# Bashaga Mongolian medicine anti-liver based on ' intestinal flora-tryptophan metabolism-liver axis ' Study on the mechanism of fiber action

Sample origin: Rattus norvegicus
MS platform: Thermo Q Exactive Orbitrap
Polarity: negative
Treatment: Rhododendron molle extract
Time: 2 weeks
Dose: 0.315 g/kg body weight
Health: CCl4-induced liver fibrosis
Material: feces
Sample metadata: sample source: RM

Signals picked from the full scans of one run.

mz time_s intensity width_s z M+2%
346.9441 102 1.6e5 11 - -
205.0281 102 1.4e5 8 - -
441.0339 102 1.2e5 11 - -
362.9893 102 1.1e5 11 - -
320.0077 102 1.0e5 17 - -
160.0604 102 1.0e5 23 - -
431.1037 102 9.8e4 8 - -
284.9470 102 9.5e4 6 - -
259.9861 102 9.3e4 9 - -
442.1592 102 9.1e4 8 - -
182.0483 102 8.8e4 6 - -
440.0254 102 8.7e4 11 - -
176.9966 102 6.6e4 11 - -
222.0073 102 6.5e4 15 - -
486.0313 102 5.9e4 11 - -
180.0584 102 4.1e4 15 - -
177.0395 104 4.4e5 13 - -
241.0020 104 4.0e5 11 - -
169.0166 104 2.6e5 17 - -
152.9852 104 1.9e5 11 - -
318.9993 104 1.2e5 11 - -
419.1067 104 1.1e5 9 - -
284.0444 104 1.1e5 15 - -
207.0503 104 1.1e5 11 - -
202.0713 104 1.0e5 15 - -
167.0009 104 1.0e5 13 - -
281.0877 104 9.6e4 13 - -
170.0448 104 9.2e4 17 - -
364.1726 104 7.8e4 9 - -
291.0768 104 7.7e4 6 - -
216.0984 104 7.3e4 19 - -
142.0498 104 7.2e4 15 - -
236.0772 104 6.0e4 21 - -
267.0719 104 6.0e4 9 - -
192.9916 104 5.9e4 6 - -
152.0012 104 5.8e4 15 - -
365.0046 104 5.6e4 11 - -
257.1253 104 5.3e4 17 - -
129.0181 104 5.2e4 28 - -
234.0613 104 5.1e4 15 - -
